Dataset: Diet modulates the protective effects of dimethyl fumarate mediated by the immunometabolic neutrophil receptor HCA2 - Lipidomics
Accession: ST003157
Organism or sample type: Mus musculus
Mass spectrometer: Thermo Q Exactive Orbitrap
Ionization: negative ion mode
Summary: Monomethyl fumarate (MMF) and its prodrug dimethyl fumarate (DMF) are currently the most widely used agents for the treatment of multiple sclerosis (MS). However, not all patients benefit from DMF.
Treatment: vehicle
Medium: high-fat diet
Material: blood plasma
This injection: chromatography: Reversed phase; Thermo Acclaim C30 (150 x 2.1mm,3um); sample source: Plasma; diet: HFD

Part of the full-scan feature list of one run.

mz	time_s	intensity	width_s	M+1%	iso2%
850.905	1188	3.8e4	74	-	-
1178.897	1188	3.3e4	19	73	-
700.444	1191	3.7e4	61	-	-
772.807	1191	3.3e4	68	-	-
850.822	1194	1.2e5	79	-	-
820.895	1194	6.5e4	89	-	-
780.879	1194	5.5e4	69	-	-
1070.854	1194	5.0e4	16	67	-
1054.783	1194	4.9e4	76	-	-
690.885	1194	3.5e4	74	-	-
816.834	1194	3.3e4	101	-	-
976.838	1197	1.5e5	14	71	-
673.878	1197	9.2e4	95	-	-
648.855	1197	8.0e4	85	-	-
970.827	1197	4.3e4	60	-	-
966.817	1197	4.2e4	42	54	59
924.803	1197	3.7e4	8	87	-
687.893	1197	3.4e4	117	-	-
1092.905	1199	1.1e5	16	-	-
602.915	1202	4.7e5	105	-	-
1066.890	1202	1.1e5	11	78	-
522.916	1202	3.8e4	102	-	-
990.742	1202	3.7e4	14	79	-
558.888	1202	3.5e4	84	-	-
716.844	1205	7.3e4	63	-	-
1046.854	1205	7.0e4	27	61	30
834.851	1205	6.6e4	68	-	-
837.078	1205	6.2e4	101	-	-
784.832	1205	5.1e4	78	-	-
626.876	1205	4.2e4	85	-	-
950.817	1205	4.1e4	18	66	-
646.942	1205	4.1e4	101	-	-
848.867	1205	4.1e4	92	-	-
836.890	1205	4.0e4	75	-	-
877.841	1205	3.8e4	92	-	-
686.426	1208	1.9e5	21	44	-
676.397	1208	1.8e5	13	43	34
714.458	1208	1.1e5	21	-	-
700.478	1208	4.8e4	23	48	-
705.432	1208	4.8e4	21	-	-
694.865	1208	4.3e4	100	-	-
714.930	1208	3.9e4	95	-	-
706.427	1208	3.6e4	18	-	-
972.866	1208	3.2e4	80	-	-
1119.907	1210	2.4e5	23	72	-
1451.996	1210	1.2e5	18	92	-
1187.894	1210	7.8e4	21	64	29
1425.980	1210	6.7e4	18	84	-
1255.881	1210	4.5e4	21	79	-
1399.964	1210	3.6e4	15	81	-
536.885	1210	3.4e4	85	-	-
1391.857	1210	3.4e4	21	66	-
1323.867	1210	3.1e4	21	96	-
534.927	1212	3.9e5	103	12	4
466.939	1212	1.6e5	111	11	-
1093.894	1212	1.5e5	29	73	-
521.914	1212	9.5e4	103	-	-
616.930	1212	9.4e4	103	-	-
1478.011	1212	9.3e4	18	71	-
548.942	1212	6.7e4	111	-	-
496.950	1212	5.5e4	105	-	-
1161.882	1212	4.6e4	29	77	-
579.574	1212	3.6e4	130	49	-
1022.854	1212	3.5e4	18	84	-
1474.981	1212	3.4e4	18	-	-
1002.853	1215	5.0e4	12	76	-
398.951	1215	4.1e4	103	-	-
453.927	1215	3.3e4	100	35	-
1080.904	1217	3.8e4	10	-	-
480.955	1217	3.3e4	93	-	-
1390.052	1223	1.0e5	15	84	35
978.851	1225	5.8e5	13	69	-
1412.034	1225	3.4e4	13	85	-
995.842	1225	3.3e4	22	-	-
1480.022	1228	4.7e4	53	56	-
952.836	1230	5.8e5	11	62	-
1094.921	1230	1.6e5	8	-	-
592.886	1230	1.0e5	85	-	-
942.807	1230	7.6e4	11	-	-
1015.835	1230	7.6e4	11	-	-
970.826	1230	6.9e4	22	-	-
969.827	1230	6.1e4	19	-	-
944.814	1230	5.7e4	14	-	-
1107.907	1230	5.1e4	24	72	-
593.589	1230	5.0e4	64	39	-
905.064	1230	4.9e4	25	-	-
469.913	1230	4.2e4	100	-	-
658.892	1230	3.5e4	85	-	-
928.837	1233	3.2e5	19	41	-
578.870	1233	2.7e5	84	-	-
646.858	1233	2.4e5	85	-	-
605.890	1233	1.1e5	117	-	-
918.808	1233	1.0e5	19	22	-
728.861	1233	9.2e4	85	-	-
660.874	1233	9.0e4	85	-	-
1427.996	1233	9.0e4	19	99	-
632.926	1233	8.4e4	91	-	-
796.848	1233	7.9e4	19	-	-
1454.010	1233	7.7e4	25	97	-
769.090	1233	6.2e4	88	-	-
945.828	1233	5.8e4	16	-	-
568.841	1233	4.4e4	19	-	-
589.902	1236	1.2e5	88	41	-
1257.896	1236	8.6e4	25	70	-
701.102	1236	7.8e4	100	-	-
512.879	1236	6.7e4	100	-	-
311.202	1236	5.4e4	192	30	-
1393.870	1236	5.2e4	27	98	-
1461.859	1236	4.6e4	14	82	-
636.829	1236	4.2e4	22	-	-
594.882	1236	4.1e4	69	-	-
990.852	1236	3.8e4	14	-	-
1529.846	1236	3.7e4	14	80	-
1121.922	1239	4.4e5	27	74	-
378.154	1239	1.6e5	94	-	-
1189.910	1239	1.4e5	25	70	-
565.126	1239	1.2e5	86	-	-
633.114	1239	9.2e4	103	-	-
1325.884	1239	6.6e4	22	73	27
603.918	1239	5.9e4	102	44	-
442.895	1239	5.7e4	86	-	-
351.135	1239	4.3e4	81	-	-
1435.843	1239	3.9e4	17	65	-
330.964	1239	3.3e4	103	-	-
966.852	1242	3.2e5	11	67	25
325.185	1242	1.9e5	299	21	-
1163.894	1242	1.1e5	27	77	24
1231.879	1242	6.1e4	22	71	31
1069.890	1242	5.9e4	19	74	30
1299.866	1242	5.2e4	22	78	-
1147.937	1242	4.4e4	19	70	-
1367.854	1242	4.3e4	22	80	-
519.150	1242	4.2e4	84	32	-
956.821	1242	3.6e4	8	-	-
353.201	1242	3.3e4	124	-	-
1095.907	1244	3.8e5	19	70	27
293.176	1244	2.0e5	153	20	-
429.151	1244	8.9e4	81	28	-
607.604	1244	3.5e4	84	46	-
1053.887	1247	3.5e5	11	74	-
1004.867	1247	9.4e4	13	76	-
943.855	1247	5.0e4	22	-	-
497.139	1250	1.1e5	94	23	-
1430.007	1250	4.5e4	33	76	49
393.172	1250	3.7e4	99	-	-
930.851	1253	1.4e5	19	72	-
704.428	1253	9.7e4	16	-	-
904.836	1253	8.9e4	14	57	23
732.460	1253	8.1e4	14	39	36
742.489	1253	8.0e4	25	50	-
438.099	1253	6.8e4	11	-	-
715.460	1253	6.1e4	19	-	-
770.520	1253	5.5e4	25	54	-
694.399	1253	5.4e4	14	-	-
428.070	1253	5.4e4	22	-	-
379.157	1253	5.4e4	94	-	-
666.368	1253	4.9e4	16	-	-
728.510	1253	4.0e4	16	-	-
724.874	1255	5.8e5	11	12	-
792.862	1255	4.1e5	11	12	-
738.890	1255	2.8e5	11	14	-
860.850	1255	2.6e5	11	-	-
646.858	1255	2.5e5	14	13	35
806.877	1255	2.2e5	11	15	-
510.882	1255	2.1e5	103	-	-
714.845	1255	2.0e5	11	15	33
970.838	1255	1.6e5	11	85	61
874.865	1255	1.6e5	11	-	-
782.833	1255	1.6e5	11	-	-
728.861	1255	1.1e5	14	-	-
537.901	1255	1.1e5	14	-	-
997.861	1255	9.6e4	11	79	33
660.873	1255	9.5e4	14	-	-
673.877	1255	9.2e4	11	-	-
580.867	1255	9.0e4	14	-	-
657.890	1255	8.6e4	14	-	-
796.849	1255	8.3e4	11	-	-
684.917	1255	8.0e4	14	-	-
698.874	1255	7.6e4	14	-	-
1456.026	1255	7.6e4	22	90	-
1064.813	1255	7.6e4	11	32	-
632.925	1255	7.2e4	14	-	-
524.898	1255	7.1e4	14	-	-
837.077	1255	7.0e4	14	-	-
864.836	1255	7.0e4	11	-	-
766.862	1255	6.8e4	11	-	-
700.913	1255	5.8e4	17	-	-
784.831	1255	5.8e4	11	-	-
741.864	1255	5.7e4	11	36	-
820.892	1255	5.4e4	11	-	-
888.882	1255	5.3e4	14	-	-
636.830	1255	5.2e4	11	-	-
768.901	1255	4.9e4	17	-	-
760.491	1255	4.7e4	14	-	-
809.852	1255	4.6e4	17	-	-
704.818	1255	4.5e4	11	-	-
834.851	1255	4.4e4	14	-	-
619.905	1255	4.2e4	14	-	-
1068.799	1255	4.2e4	14	-	-
646.941	1255	4.1e4	14	-	-
595.861	1255	4.1e4	8	-	-
712.890	1255	4.0e4	11	-	-
755.881	1255	4.0e4	14	-	-
852.818	1255	3.8e4	11	-	-
730.858	1255	3.8e4	14	-	-
551.917	1255	3.8e4	14	-	-
687.892	1255	3.7e4	19	-	-
706.815	1255	3.7e4	11	-	-
500.853	1255	3.3e4	17	-	-
823.867	1255	3.1e4	11	-	-
956.867	1258	3.8e5	14	67	-
946.838	1258	7.9e4	14	60	49
898.829	1258	3.3e4	17	-	-
339.200	1261	1.3e5	157	20	-
1109.923	1261	1.2e5	19	73	-
1006.882	1261	1.1e5	11	58	-
621.620	1261	7.2e4	49	43	-
944.866	1261	6.5e4	14	-	-
994.882	1261	5.3e4	19	77	-
635.636	1261	4.3e4	79	51	-
1083.905	1261	4.3e4	19	68	-
589.593	1264	4.9e4	11	-	-
311.169	1266	1.2e5	217	22	-
1191.924	1266	1.0e5	17	70	27
1259.910	1266	5.4e4	21	77	32
409.312	1266	3.9e4	173	-	-
1327.898	1266	3.6e4	14	90	-
1458.036	1266	3.2e4	30	72	38
1123.936	1269	5.0e5	26	75	27
1149.952	1269	3.8e4	29	79	-
1395.884	1269	3.3e4	25	70	-
265.148	1269	3.2e4	130	-	-
932.866	1272	3.0e5	11	64	22
958.881	1272	2.2e5	13	71	-
1097.920	1272	1.6e5	23	68	25
1418.102	1272	9.8e4	13	88	46
717.583	1277	1.1e5	9	57	-
352.853	1277	3.9e4	50	-	-
366.869	1277	3.6e4	28	-	-
946.881	1281	4.0e4	15	63	-
649.651	1284	5.7e4	59	46	-
663.667	1284	3.8e4	74	-	-
1486.163	1287	2.9e5	13	110	57
960.897	1287	1.6e5	11	63	23
724.874	1287	5.7e4	8	-	-
617.625	1287	5.0e4	8	46	-
1554.150	1287	4.8e4	11	112	58
429.151	1287	4.5e4	10	-	-
578.869	1287	4.4e4	11	-	-
378.153	1287	4.1e4	8	-	-
1111.937	1287	3.7e4	26	66	-
792.861	1287	3.6e4	8	-	-
494.911	1292	3.2e4	16	-	-
677.682	1300	4.8e4	58	48	13
705.714	1300	3.6e4	50	-	-
925.803	1300	3.1e4	21	70	-
1554.228	1302	1.9e5	14	122	66
1126.956	1302	6.2e4	21	35	11
821.501	1302	3.7e4	101	-	-
691.698	1302	3.5e4	69	-	-
520.911	1305	6.8e5	11	9	4
656.887	1305	5.4e5	11	13	-
724.874	1305	3.8e5	11	12	-
602.915	1305	3.7e5	11	13	-
534.927	1305	2.7e5	11	10	4
670.903	1305	2.6e5	11	12	-
578.870	1305	2.3e5	11	11	33
792.862	1305	2.2e5	11	15	-
738.890	1305	2.1e5	11	-	-
646.858	1305	1.9e5	11	-	-
510.882	1305	1.7e5	11	-	-
714.846	1305	1.5e5	11	-	-
860.850	1305	1.4e5	11	14	-
806.878	1305	1.3e5	11	-	-
782.833	1305	1.0e5	11	-	-
316.948	1305	9.9e4	11	-	-
384.936	1305	9.6e4	11	-	-
928.837	1305	9.2e4	11	-	-
315.042	1305	9.2e4	56	10	-
592.886	1305	9.0e4	11	-	-
378.154	1305	8.8e4	11	-	-
874.866	1305	8.6e4	11	-	-
605.889	1305	8.5e4	17	-	-
565.127	1305	8.5e4	11	22	-
497.139	1305	8.4e4	11	26	-
537.902	1305	8.2e4	17	-	-
660.874	1305	8.1e4	11	-	-
633.115	1305	7.8e4	11	-	-
616.930	1305	7.3e4	11	-	-
429.151	1305	7.2e4	14	18	-
728.861	1305	7.2e4	11	-	-
850.821	1305	6.7e4	11	-	-
684.918	1305	6.3e4	11	-	-
630.887	1305	6.3e4	11	-	-
701.102	1305	6.2e4	14	-	-
942.854	1305	6.1e4	11	-	-
648.855	1305	6.0e4	11	-	-
996.825	1305	5.8e4	11	-	-
769.090	1305	5.6e4	17	-	-
632.925	1305	5.6e4	11	-	-
752.906	1305	5.5e4	17	-	-
512.879	1305	5.5e4	11	-	-
524.898	1305	5.1e4	11	-	-
796.849	1305	5.1e4	11	-	-
716.843	1305	5.1e4	17	-	-
564.938	1305	5.0e4	11	-	-
548.943	1305	4.8e4	11	-	-
698.874	1305	4.8e4	11	-	-
918.809	1305	4.8e4	11	-	-
864.837	1305	4.3e4	11	-	-
766.862	1305	4.2e4	14	-	-
568.841	1305	4.1e4	17	-	-
442.895	1305	4.0e4	11	-	-
636.830	1305	3.9e4	17	-	-
1064.812	1305	3.8e4	11	-	-
351.135	1305	3.8e4	14	23	27
297.153	1305	3.8e4	233	-	-
379.157	1305	3.8e4	14	-	-
1010.841	1305	3.7e4	11	-	-
820.894	1305	3.7e4	8	-	-
700.913	1305	3.7e4	14	-	-
1622.216	1305	3.4e4	14	96	59
393.172	1305	3.2e4	14	-	-
496.950	1305	3.1e4	11	-	-
519.150	1305	3.1e4	17	22	-
802.563	1319	5.7e4	8	47	-
378.154	1324	7.4e4	27	-	-
646.859	1327	3.1e5	139	14	35
578.871	1327	2.9e5	135	9	31
714.847	1327	2.9e5	157	13	32
782.835	1327	2.6e5	135	-	-
510.883	1327	2.0e5	125	12	31
728.862	1327	1.4e5	133	-	-
605.890	1327	1.4e5	172	-	-
673.878	1327	1.3e5	146	19	-
796.850	1327	1.3e5	143	18	-
660.875	1327	1.2e5	115	-	-
592.887	1327	1.1e5	99	-	-
616.930	1327	1.0e5	890	-	-
537.902	1327	9.5e4	202	-	-
565.127	1327	9.5e4	160	25	-
809.854	1327	9.0e4	153	-	-
701.103	1327	8.5e4	230	23	-
633.115	1327	8.4e4	173	26	-
700.914	1327	7.9e4	126	21	-
698.875	1327	7.9e4	83	-	-
497.140	1327	7.7e4	220	-	-
769.091	1327	7.7e4	185	-	-
630.888	1327	7.6e4	118	-	-
459.328	1327	7.6e4	158	-	-
852.819	1327	7.3e4	133	-	-
905.067	1327	7.1e4	155	-	-
816.556	1327	7.0e4	39	-	-
632.927	1327	6.9e4	133	-	-
768.902	1327	6.6e4	97	-	-
564.939	1327	6.2e4	92	-	-
636.831	1327	6.2e4	25	-	-
524.899	1327	6.1e4	68	-	-
714.930	1327	5.2e4	133	-	-
704.819	1327	5.1e4	33	-	-
687.894	1327	5.0e4	139	-	-
826.587	1327	4.9e4	39	65	-
663.849	1327	4.9e4	30	-	-
442.895	1327	4.7e4	31	-	-
731.837	1327	4.6e4	24	-	-
662.872	1327	4.4e4	33	-	-
568.842	1327	4.2e4	29	-	-
730.860	1327	4.2e4	93	-	-
712.892	1327	4.2e4	65	-	-
646.942	1327	3.9e4	126	-	-
756.833	1327	3.8e4	14	-	-
595.862	1327	3.7e4	56	-	-
594.884	1327	3.6e4	28	-	-
398.952	1327	3.3e4	86	-	-
570.839	1327	3.3e4	31	-	-
973.055	1331	5.2e4	51	-	-
755.882	1331	5.0e4	135	-	-
848.867	1331	4.5e4	28	-	-
934.826	1331	4.5e4	32	-	-
875.874	1331	4.5e4	145	-	-
772.807	1331	4.4e4	33	-	-
840.794	1331	4.0e4	32	-	-
496.951	1331	4.0e4	74	-	-
823.870	1331	4.0e4	141	-	-
878.853	1331	3.8e4	57	-	-
946.841	1331	3.8e4	47	-	-
1041.043	1331	3.6e4	35	-	-
1027.838	1331	3.5e4	33	-	-
908.783	1331	3.5e4	24	-	-
840.876	1331	3.5e4	42	-	-
1038.817	1331	3.4e4	46	-	-
799.824	1331	3.2e4	26	-	-
972.868	1333	3.4e4	26	51	-
1095.824	1333	3.3e4	47	-	-
986.797	1339	1.2e5	136	24	41
1000.814	1339	9.0e4	101	-	-
766.863	1339	7.3e4	65	34	-
837.078	1339	7.0e4	230	-	-
929.845	1339	6.4e4	31	-	-
850.906	1339	5.8e4	51	-	-
